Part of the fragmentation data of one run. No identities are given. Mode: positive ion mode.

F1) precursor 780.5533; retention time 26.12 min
763.5205 : 100; 764.5143 : 74; 375.2444 : 33; 261.2223 : 30; 765.5402 : 29; 305.2618 : 24; 331.2254 : 18; 291.2263 : 15; 550.2900 : 14; 415.2429 : 11; 748.4638 : 11; 675.4452 : 10; 299.1868 : 10; 335.2564 : 9; 328.7096 : 8; 411.3833 : 8; 123.0769 : 8; 463.2950 : 8

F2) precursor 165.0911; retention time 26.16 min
105.0647 : 100; 91.6235 : 7; 104.5697 : 5

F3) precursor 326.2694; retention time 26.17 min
121.0638 : 100; 103.0508 : 52; 91.0495 : 23; 95.0458 : 20; 275.2014 : 17; 93.0724 : 17; 139.0727 : 12; 183.0891 : 12; 214.9971 : 10; 270.0468 : 10; 105.0751 : 9; 224.1367 : 8; 119.0827 : 8; 127.1058 : 8; 133.1010 : 8; 257.1833 : 8; 299.8793 : 7; 293.1720 : 7

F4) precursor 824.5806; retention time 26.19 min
824.5687 : 100; 808.5488 : 18; 807.5345 : 15; 809.5546 : 14; 262.2270 : 7; 375.2542 : 6; 305.2458 : 6; 261.2154 : 5; 107.0878 : 5; 121.0618 : 5; 485.2968 : 4; 615.0781 : 4; 423.2923 : 4; 810.5704 : 3; 309.1870 : 3; 331.2215 : 2; 667.3726 : 2; 745.5203 : 2

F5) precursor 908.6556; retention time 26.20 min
343.1508 : 100; 895.6073 : 82; 261.2285 : 75; 313.2895 : 51; 101.0505 : 48; 137.0980 : 44; 379.2410 : 40; 441.2386 : 40; 797.5600 : 38; 591.3382 : 37; 564.0708 : 36; 375.2458 : 35; 661.4258 : 35; 260.1614 : 34; 285.9868 : 34; 595.3848 : 34; 738.2913 : 34; 252.2686 : 33

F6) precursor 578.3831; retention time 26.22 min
578.3776 : 100; 301.1386 : 9; 270.0379 : 5; 302.1433 : 3; 332.2199 : 3; 371.2111 : 2; 303.1399 : 2; 576.3503 : 2; 117.0867 : 2; 373.2726 : 2; 331.2135 : 2; 133.0778 : 2; 314.1903 : 2; 532.3802 : 2; 421.3601 : 2; 367.2693 : 2; 267.1218 : 1; 138.0914 : 1

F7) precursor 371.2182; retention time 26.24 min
121.0622 : 100; 371.2209 : 66; 291.2331 : 29; 91.0489 : 25; 103.0489 : 21; 227.1239 : 21; 331.2198 : 19; 133.0881 : 16; 353.2635 : 13; 369.4279 : 12; 165.0880 : 10; 93.0647 : 9; 277.2162 : 9; 122.0676 : 8; 104.0649 : 7; 117.0610 : 6; 89.0615 : 5; 119.0812 : 5

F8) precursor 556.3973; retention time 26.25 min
300.1514 : 100; 528.3981 : 42; 538.3899 : 42; 301.1713 : 41; 384.3097 : 39; 318.1633 : 35; 273.1476 : 24; 331.2164 : 22; 553.3495 : 17; 371.2376 : 16; 344.1295 : 15; 423.3029 : 12; 365.2527 : 12; 290.1635 : 12; 353.2452 : 12; 270.0323 : 12; 554.5765 : 11; 529.4115 : 11

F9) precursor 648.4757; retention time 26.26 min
371.2176 : 100; 631.4370 : 64; 555.3953 : 33; 372.2139 : 28; 291.2252 : 27; 321.2365 : 27; 277.2155 : 27; 646.4802 : 24; 317.2426 : 21; 573.3962 : 19; 343.1329 : 17; 443.2694 : 17; 632.4730 : 16; 331.2187 : 16; 302.1469 : 15; 301.1356 : 13; 423.2979 : 11; 613.4147 : 11

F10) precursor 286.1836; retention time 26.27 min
268.1682 : 100; 115.0520 : 31; 269.1753 : 21; 284.3196 : 13; 128.0614 : 7; 116.0457 : 5; 142.0712 : 3; 103.0705 : 2; 140.0420 : 2; 100.0320 : 2; 129.0625 : 2; 141.0857 : 2; 131.0822 : 2; 106.0744 : 2; 147.0719 : 2; 270.8068 : 2; 267.9513 : 1; 282.8557 : 1

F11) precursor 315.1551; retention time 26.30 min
315.1567 : 100; 313.2117 : 11; 300.1289 : 5; 103.0417 : 5; 296.2112 : 4; 119.0105 : 4; 254.0659 : 4; 313.0228 : 4; 117.1055 : 3; 284.1099 : 3; 313.3259 : 3; 94.0322 : 3; 280.2304 : 3; 297.2156 : 2; 161.1403 : 2; 286.2925 : 1; 263.9112 : 1; 112.1207 : 1

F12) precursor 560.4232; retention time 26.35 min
543.3887 : 100; 291.2357 : 67; 423.3033 : 44; 485.3399 : 38; 544.3911 : 36; 399.2396 : 26; 315.1597 : 25; 359.2112 : 21; 403.2171 : 21; 335.2472 : 20; 279.2224 : 19; 336.3230 : 19; 526.3738 : 19; 297.1540 : 18; 542.3987 : 17; 540.4124 : 16; 417.2018 : 16; 331.2247 : 15

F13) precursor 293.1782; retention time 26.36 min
121.0287 : 100; 149.0201 : 90; 122.0307 : 16; 111.0439 : 15; 93.0255 : 9; 167.0354 : 8; 277.2179 : 4; 151.0235 : 4; 95.0793 : 3; 105.0598 : 3; 150.0228 : 3; 110.0370 : 3; 275.2129 : 3; 248.1229 : 3; 129.8835 : 2; 276.2332 : 2; 207.1201 : 2; 291.2306 : 2

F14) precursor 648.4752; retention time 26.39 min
648.4655 : 100; 631.4393 : 65; 632.4396 : 18; 491.2821 : 10; 555.3835 : 6; 121.0597 : 6; 349.2731 : 5; 305.2459 : 5; 633.4367 : 4; 291.2391 : 3; 321.2417 : 3; 133.0910 : 3; 261.2187 : 3; 277.2119 : 3; 492.2850 : 3; 147.0738 : 3; 371.1877 : 2; 543.3861 : 2

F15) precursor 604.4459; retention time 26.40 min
315.1559 : 100; 604.4381 : 69; 587.4078 : 32; 588.4095 : 23; 511.3586 : 16; 277.2116 : 15; 335.2580 : 13; 569.3998 : 12; 416.2609 : 11; 399.2247 : 11; 291.2341 : 10; 316.1513 : 9; 293.1755 : 8; 601.4724 : 8; 119.0456 : 7; 443.2697 : 6; 109.1012 : 6; 589.4314 : 6

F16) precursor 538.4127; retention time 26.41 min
355.2622 : 100; 356.2643 : 24; 373.2743 : 17; 538.4124 : 6; 374.2747 : 5; 337.2510 : 5; 357.2694 : 3; 485.3626 : 3; 105.0689 : 2; 109.0955 : 2; 107.0875 : 2; 273.1912 : 1; 133.0963 : 1; 119.0834 : 1; 287.1953 : 1; 292.0493 : 1; 425.3292 : 1

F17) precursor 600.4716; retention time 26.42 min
415.2541 : 100; 583.4268 : 19; 587.4164 : 18; 327.2018 : 17; 416.2640 : 17; 107.0781 : 13; 543.3649 : 11; 353.2375 : 10; 511.3578 : 10; 598.3989 : 8; 311.2858 : 8; 331.2287 : 8; 293.1656 : 7; 411.3698 : 7; 563.3992 : 7; 597.3869 : 7; 291.2301 : 6; 356.2670 : 6

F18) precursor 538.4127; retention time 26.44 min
355.2628 : 100; 356.2637 : 27; 373.2730 : 23; 374.2713 : 7; 538.4150 : 7; 357.2713 : 5; 105.0675 : 4; 337.2534 : 3; 485.3627 : 3; 119.0830 : 2; 107.0814 : 2; 486.3596 : 2; 109.1051 : 1; 425.3343 : 1; 319.2386 : 1

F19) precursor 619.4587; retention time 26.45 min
371.2542 : 100; 353.2464 : 75; 354.2665 : 24; 335.2341 : 22; 372.2667 : 18; 355.2603 : 11; 583.4275 : 10; 565.4308 : 10; 373.2634 : 7; 389.2639 : 6; 107.0843 : 5; 321.1472 : 4; 584.4414 : 4; 336.2395 : 4; 616.3514 : 4; 351.1919 : 3; 617.3897 : 3; 566.4235 : 3

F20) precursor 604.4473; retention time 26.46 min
604.4427 : 100; 587.4136 : 83; 588.4173 : 38; 277.2180 : 24; 291.2281 : 22; 399.2325 : 21; 335.2503 : 17; 569.3979 : 16; 321.2416 : 13; 511.3612 : 12; 121.0608 : 12; 313.1987 : 11; 443.2579 : 11; 305.2468 : 11; 119.0826 : 9; 570.3956 : 8; 447.2528 : 7; 448.2497 : 7

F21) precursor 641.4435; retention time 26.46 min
641.4349 : 100; 639.4021 : 4; 459.2755 : 3; 412.2759 : 3; 373.2653 : 3; 354.2526 : 2; 372.2622 : 2; 411.2493 : 2; 355.2599 : 1; 353.2451 : 1; 343.1263 : 1; 281.0931 : 1; 585.4388 : 1; 371.2556 : 1; 413.2853 : 1; 638.4080 : 1; 586.4509 : 1; 604.4468 : 1

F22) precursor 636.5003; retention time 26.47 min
371.2568 : 100; 353.2469 : 55; 372.2624 : 27; 583.4376 : 17; 354.2572 : 16; 389.2651 : 13; 335.2379 : 12; 565.4214 : 11; 601.4445 : 9; 617.4224 : 9; 634.4491 : 8; 584.4383 : 7; 618.4340 : 5; 619.4527 : 5; 602.4495 : 5; 390.2738 : 4; 336.2400 : 4; 291.2262 : 4

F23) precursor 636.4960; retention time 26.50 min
371.2568 : 100; 353.2456 : 52; 372.2614 : 30; 354.2566 : 20; 389.2694 : 19; 583.4338 : 18; 335.2374 : 14; 617.4235 : 10; 601.4429 : 10; 565.4227 : 9; 584.4341 : 9; 634.4505 : 9; 602.4537 : 5; 390.2843 : 5; 373.2663 : 5; 317.2299 : 4; 566.4263 : 4; 291.2299 : 4

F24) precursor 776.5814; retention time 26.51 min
776.5724 : 100; 763.5240 : 15; 759.5400 : 14; 760.5464 : 13; 641.4366 : 11; 663.4187 : 8; 642.4427 : 8; 761.5297 : 6; 664.4327 : 5; 309.1845 : 4; 605.5383 : 4; 411.2375 : 3; 375.2430 : 3; 301.2725 : 3; 117.0890 : 2; 327.1930 : 2; 591.3535 : 2; 261.2104 : 2

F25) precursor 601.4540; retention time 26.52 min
587.4168 : 100; 415.2504 : 29; 447.2582 : 27; 305.2460 : 26; 349.2766 : 11; 588.4249 : 11; 277.2145 : 10; 331.2404 : 5; 107.0811 : 5; 121.0724 : 5; 399.2391 : 5; 287.2328 : 5; 119.0741 : 5; 499.3581 : 5; 583.4456 : 5; 416.2552 : 4; 511.3564 : 4; 133.0820 : 4

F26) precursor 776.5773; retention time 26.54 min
776.5683 : 100; 759.5504 : 16; 760.5425 : 10; 763.5176 : 10; 663.4127 : 5; 641.4415 : 4; 591.3530 : 4; 761.5391 : 3; 642.4537 : 3; 261.2179 : 2; 605.5481 : 2; 397.2504 : 2; 301.2770 : 2; 375.2545 : 2; 759.7926 : 2; 441.2531 : 2; 353.2245 : 2; 664.4097 : 2

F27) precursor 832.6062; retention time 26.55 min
832.6002 : 100; 101.0557 : 49; 349.2462 : 19; 818.5751 : 18; 423.3058 : 17; 409.2506 : 17; 292.2190 : 16; 376.2576 : 16; 816.5797 : 14; 468.2969 : 12; 504.2336 : 11; 257.0692 : 11; 172.2214 : 11; 697.4402 : 11; 117.0968 : 10; 380.2302 : 10; 641.6714 : 9; 299.1747 : 9

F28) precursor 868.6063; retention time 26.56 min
305.2415 : 100; 852.5623 : 77; 853.5781 : 70; 543.3555 : 64; 353.2024 : 48; 414.2942 : 48; 573.2416 : 46; 459.2469 : 43; 497.9870 : 42; 699.2361 : 41; 291.1701 : 40; 384.1558 : 40; 307.2452 : 37; 734.3856 : 37; 269.2747 : 36; 359.2124 : 36; 733.4377 : 36; 121.0680 : 35

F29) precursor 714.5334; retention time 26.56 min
697.5020 : 100; 698.5068 : 63; 316.1099 : 39; 523.4661 : 39; 375.2449 : 38; 331.2237 : 35; 343.1290 : 31; 270.0224 : 27; 712.4055 : 24; 437.3423 : 24; 484.2919 : 23; 415.2702 : 22; 389.3195 : 22; 423.2992 : 22; 575.5040 : 21; 409.3216 : 21; 357.1365 : 20; 358.2555 : 20

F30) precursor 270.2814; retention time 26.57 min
108.0782 : 100; 130.0454 : 96; 116.1293 : 75; 105.0765 : 73; 137.0388 : 61; 160.0205 : 25; 255.8132 : 24

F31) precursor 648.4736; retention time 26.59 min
648.4661 : 100; 631.4387 : 42; 632.4427 : 16; 291.2302 : 11; 613.4269 : 11; 121.0637 : 5; 305.2449 : 4; 487.2918 : 4; 335.2556 : 4; 491.2838 : 4; 614.4324 : 4; 633.4403 : 3; 349.2689 : 3; 119.0827 : 2; 133.0885 : 2; 573.3997 : 2; 343.2098 : 2; 379.2708 : 2

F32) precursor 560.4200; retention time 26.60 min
543.3865 : 100; 560.4126 : 44; 403.2293 : 43; 291.2300 : 24; 305.2440 : 21; 544.3885 : 21; 349.2709 : 12; 335.2519 : 12; 399.2346 : 10; 404.2367 : 8; 121.0643 : 7; 292.2339 : 7; 306.2562 : 6; 315.1873 : 6; 417.2516 : 5; 355.2101 : 5; 525.3777 : 5; 321.2429 : 4

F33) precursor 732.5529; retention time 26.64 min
732.5431 : 100; 715.5167 : 29; 716.5177 : 13; 719.4882 : 9; 301.2668 : 3; 133.0858 : 2; 717.5184 : 2; 302.2714 : 2; 547.3403 : 2; 353.2163 : 2; 309.1877 : 2; 548.3323 : 1; 671.4983 : 1; 397.2446 : 1; 327.1975 : 1; 349.2819 : 1; 720.4899 : 1; 539.4020 : 1

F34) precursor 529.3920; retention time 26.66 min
511.3724 : 100; 384.3133 : 48; 273.1450 : 33; 501.3911 : 30; 512.3798 : 21; 383.3303 : 20; 154.0866 : 10; 274.1419 : 9; 513.3701 : 9; 291.1525 : 7; 529.3961 : 7; 385.3128 : 6; 255.1323 : 6; 493.3664 : 6; 502.3998 : 5; 373.1921 : 5; 100.0738 : 5; 413.3026 : 4

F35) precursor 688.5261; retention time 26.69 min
675.4655 : 100; 688.5169 : 62; 671.4846 : 25; 305.2448 : 20; 672.4938 : 13; 535.3121 : 11; 121.0636 : 8; 349.2801 : 8; 573.3496 : 8; 261.2236 : 6; 309.1862 : 6; 301.2688 : 5; 676.4595 : 5; 503.3076 : 5; 673.5033 : 4; 331.2619 : 4; 686.4479 : 3; 551.3853 : 3

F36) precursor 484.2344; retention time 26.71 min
482.5224 : 100; 279.1452 : 95; 465.3719 : 58; 133.0836 : 47; 248.1483 : 46; 413.2812 : 45; 283.1741 : 44; 348.2263 : 43; 331.2026 : 40; 109.1214 : 39; 482.3146 : 38; 431.3118 : 37; 427.2902 : 36; 100.0444 : 35; 285.1555 : 34; 468.2934 : 34; 132.0837 : 34; 284.1931 : 34

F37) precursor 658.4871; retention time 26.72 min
658.4945 : 100; 641.4586 : 39; 103.0355 : 25; 445.3715 : 16; 461.3555 : 16; 642.4889 : 12; 655.4731 : 11; 656.4240 : 10; 331.2322 : 9; 315.2775 : 8; 317.2277 : 8; 569.3781 : 7; 643.4507 : 6; 319.1576 : 6; 444.3445 : 6; 315.1805 : 6; 565.0710 : 6; 640.5277 : 6

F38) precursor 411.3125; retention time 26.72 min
271.1572 : 100; 409.3064 : 66; 121.0615 : 39; 408.3275 : 31; 397.2811 : 24; 275.1370 : 22; 273.0304 : 22; 166.9421 : 18; 396.2815 : 18; 292.2263 : 18; 353.2585 : 18; 107.0464 : 17; 278.2316 : 17; 355.2600 : 17; 131.0797 : 16; 91.0507 : 16; 99.0368 : 16; 103.0538 : 16

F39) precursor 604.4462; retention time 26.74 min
604.4395 : 100; 587.4140 : 76; 588.4134 : 31; 291.2293 : 24; 569.4016 : 15; 335.2573 : 14; 447.2559 : 14; 305.2476 : 11; 121.0637 : 11; 443.2614 : 11; 589.4163 : 7; 317.2443 : 7; 349.2747 : 6; 292.2378 : 6; 448.2622 : 6; 570.4080 : 5; 133.0847 : 5; 336.2593 : 5

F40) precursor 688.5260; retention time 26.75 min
688.5182 : 100; 671.4928 : 43; 672.4955 : 17; 675.4623 : 14; 301.2742 : 6; 673.5024 : 4; 503.3043 : 4; 353.2182 : 2; 309.1925 : 2; 327.1973 : 2; 302.2793 : 2; 133.0849 : 2; 305.2477 : 1; 583.4368 : 1; 397.2328 : 1; 504.3031 : 1; 283.1800 : 1; 627.4537 : 1

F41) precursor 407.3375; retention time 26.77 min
405.2897 : 100; 107.0909 : 74; 353.2420 : 63; 335.3194 : 60; 270.0299 : 55; 120.0408 : 54; 378.2982 : 44; 389.3885 : 43; 404.3887 : 43; 376.1455 : 40; 293.2281 : 39; 320.8722 : 39; 343.2102 : 39; 277.9618 : 37; 391.0753 : 37; 271.0846 : 34; 344.0130 : 34; 111.0420 : 30

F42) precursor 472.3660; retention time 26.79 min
315.1777 : 100; 291.2288 : 33; 455.3292 : 31; 311.1829 : 20; 121.0638 : 17; 316.1815 : 16; 305.2435 : 14; 292.2368 : 11; 329.2119 : 8; 118.0759 : 8; 271.1563 : 6; 349.2729 : 5; 273.2159 : 5; 456.3373 : 5; 107.0505 : 5; 293.1569 : 4; 261.2237 : 4; 317.1927 : 4

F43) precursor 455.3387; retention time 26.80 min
441.3167 : 100; 315.1864 : 86; 453.2871 : 85; 121.0603 : 61; 291.2281 : 36; 373.1127 : 23; 413.2673 : 20; 453.4794 : 20; 419.2649 : 19; 95.0785 : 17; 130.0376 : 17; 395.1894 : 16; 335.2564 : 15; 359.2880 : 15; 338.1383 : 14; 370.3219 : 14; 143.0930 : 13; 112.0839 : 13

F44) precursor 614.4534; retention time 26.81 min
614.4522 : 100; 597.4314 : 74; 414.3016 : 71; 415.2863 : 42; 598.4296 : 39; 578.3824 : 14; 612.3849 : 14; 429.2310 : 13; 315.2849 : 12; 611.3873 : 12; 480.3378 : 12; 612.5228 : 11; 287.2428 : 11; 468.2119 : 10; 599.4581 : 9; 553.2767 : 8; 109.1282 : 8; 337.1303 : 8

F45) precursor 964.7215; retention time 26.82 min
964.7125 : 100; 423.2966 : 61; 652.4799 : 54; 349.2547 : 50; 697.4151 : 47; 724.6599 : 47; 949.6799 : 47; 523.2899 : 45; 948.5197 : 45; 419.9532 : 44; 291.2125 : 43; 467.2490 : 39; 606.6008 : 39; 107.9420 : 38; 716.1693 : 38; 382.2764 : 36; 723.3650 : 36; 576.1854 : 34

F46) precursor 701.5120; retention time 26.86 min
701.5029 : 100; 683.4883 : 28; 412.3461 : 15; 685.5109 : 15; 673.5090 : 9; 686.4926 : 8; 146.0769 : 8; 684.4803 : 7; 411.3578 : 7; 100.0740 : 6; 563.4979 : 6; 435.2435 : 5; 118.0841 : 4; 270.0260 : 4; 698.5143 : 4; 298.1796 : 4; 353.2168 : 4; 417.2458 : 4

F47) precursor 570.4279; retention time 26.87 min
570.4280 : 100; 270.0371 : 45; 301.1392 : 45; 554.4029 : 44; 286.1042 : 34; 567.3962 : 33; 553.4117 : 32; 371.2205 : 28; 301.2707 : 26; 315.3100 : 22; 553.5779 : 19; 357.1351 : 18; 103.0643 : 18; 568.3393 : 17; 287.1014 : 16; 248.2495 : 16; 291.2380 : 16; 349.2581 : 16

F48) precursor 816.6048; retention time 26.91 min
355.2616 : 100; 356.2661 : 66; 816.6001 : 24; 782.5665 : 20; 800.5741 : 18; 764.5529 : 17; 746.5416 : 12; 728.5267 : 11; 799.5712 : 10; 763.5417 : 10; 783.5725 : 10; 781.5579 : 9; 745.5427 : 8; 357.2686 : 7; 319.2368 : 6; 801.5969 : 6; 373.2717 : 5; 727.5476 : 5

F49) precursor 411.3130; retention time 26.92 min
409.3156 : 100; 271.1482 : 98; 109.0933 : 75; 291.2278 : 73; 396.2830 : 64; 357.2810 : 57; 371.1342 : 41; 293.1816 : 40; 392.1911 : 40; 314.9742 : 39; 394.2615 : 39; 95.0542 : 38; 141.0655 : 37; 270.0289 : 37; 119.0764 : 36; 340.8612 : 36; 93.0622 : 35; 108.0884 : 35

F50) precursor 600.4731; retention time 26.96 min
583.4396 : 100; 584.4415 : 34; 587.4114 : 25; 415.2510 : 20; 301.2732 : 19; 585.4471 : 7; 447.2605 : 6; 327.1949 : 6; 133.0845 : 6; 416.2532 : 5; 371.2195 : 5; 309.1931 : 3; 283.1736 : 3; 539.4062 : 3; 495.3818 : 3; 305.2440 : 3; 540.4161 : 3; 345.3007 : 3

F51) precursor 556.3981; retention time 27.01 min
538.3809 : 100; 543.3901 : 62; 300.1543 : 52; 403.2305 : 38; 539.3915 : 34; 384.3158 : 31; 291.2279 : 22; 318.1697 : 20; 528.3981 : 18; 305.2458 : 16; 383.3253 : 15; 335.2551 : 10; 301.1646 : 9; 511.3712 : 9; 273.1354 : 9; 154.0947 : 8; 349.2773 : 7; 529.4069 : 7

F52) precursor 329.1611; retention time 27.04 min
293.2510 : 100; 95.0799 : 82; 327.2123 : 75; 111.0174 : 52; 275.1898 : 48; 105.0402 : 43; 129.0139 : 40; 153.0641 : 38; 269.1883 : 34; 124.0906 : 33; 294.2649 : 31; 109.0903 : 30; 123.1340 : 27; 265.0457 : 27; 315.1750 : 25; 262.2206 : 24; 267.2109 : 24; 101.0669 : 21

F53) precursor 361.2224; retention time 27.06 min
361.2237 : 100; 129.0156 : 40; 287.1617 : 37; 340.8398 : 33; 325.2032 : 32; 344.3023 : 32; 110.0962 : 31; 306.1078 : 31; 359.2282 : 31; 346.1571 : 29; 278.1746 : 28; 345.1381 : 26; 105.0694 : 25; 323.2672 : 21; 129.0880 : 19; 315.1018 : 18; 131.0805 : 16; 273.2856 : 12

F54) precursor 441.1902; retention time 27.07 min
357.1411 : 100; 324.0793 : 97; 439.2987 : 90; 422.3237 : 77; 425.3296 : 59; 358.1538 : 56; 359.1369 : 51; 276.0361 : 49; 353.2654 : 48; 423.3442 : 48; 423.0722 : 47; 411.2823 : 45; 365.1015 : 44; 95.0820 : 43; 100.1030 : 39; 406.4034 : 39; 103.0333 : 38; 385.1767 : 38

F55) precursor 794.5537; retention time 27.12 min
794.5449 : 100; 605.5594 : 44; 425.2078 : 36; 606.5531 : 27; 778.5369 : 13; 777.5020 : 10; 392.3139 : 10; 701.4822 : 8; 662.4484 : 7; 426.2342 : 7; 291.2300 : 7; 702.4864 : 6; 319.2503 : 4; 333.2354 : 4; 292.2328 : 4; 423.2924 : 4; 121.0628 : 4; 607.5720 : 4

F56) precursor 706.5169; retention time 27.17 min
689.4819 : 100; 613.4237 : 52; 690.4679 : 49; 703.5228 : 35; 704.4815 : 34; 121.0582 : 28; 704.7812 : 26; 291.2275 : 22; 555.3765 : 21; 426.2260 : 19; 631.4409 : 19; 563.4889 : 18; 565.4897 : 18; 335.2536 : 18; 614.4546 : 18; 425.2044 : 16; 427.2157 : 15; 131.0744 : 15

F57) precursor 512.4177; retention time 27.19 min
495.3867 : 100; 327.1997 : 45; 496.3871 : 27; 301.2721 : 19; 133.0848 : 17; 512.4139 : 14; 451.3601 : 9; 497.3873 : 8; 283.1744 : 7; 407.3306 : 6; 328.2062 : 6; 302.2787 : 5; 335.2513 : 4; 291.2296 : 4; 499.3684 : 4; 309.1819 : 3; 117.0859 : 3; 359.2111 : 2

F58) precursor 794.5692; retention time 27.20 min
794.5588 : 100; 605.5513 : 16; 778.5356 : 15; 606.5533 : 13; 702.4831 : 10; 291.2321 : 10; 777.5306 : 7; 701.4804 : 7; 121.0629 : 4; 779.5432 : 3; 135.0834 : 3; 385.3473 : 2; 423.3078 : 2; 555.3705 : 2; 292.2373 : 2; 147.0811 : 2; 273.2186 : 2; 293.2538 : 2

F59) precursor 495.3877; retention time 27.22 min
493.2937 : 100; 293.2499 : 47; 357.1422 : 20; 279.2297 : 15; 95.0832 : 11; 294.2532 : 11; 357.2182 : 10; 429.2889 : 8; 316.1177 : 7; 344.2137 : 7; 331.2369 : 6; 358.1425 : 6; 325.2721 : 6; 314.2121 : 5; 475.2492 : 5; 133.0915 : 5; 309.1899 : 4; 135.0779 : 4

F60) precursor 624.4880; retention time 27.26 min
355.2630 : 100; 356.2639 : 21; 373.2726 : 19; 374.2829 : 12; 337.2455 : 7; 571.4276 : 6; 345.2339 : 6; 622.5045 : 4; 307.2552 : 4; 319.2254 : 3; 607.4519 : 3; 325.2675 : 3; 107.0720 : 3; 95.0834 : 2; 97.0875 : 2; 590.4182 : 2; 358.2556 : 2; 347.2238 : 2

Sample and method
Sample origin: Streptomyces
Instrument: GCT
Material: bacterial culture isolated from marine sponge
Setting: marine sponge-associated
Dataset: Streptomyces from around Sabang island
Tags: Marine Bacteria, Streptomyces
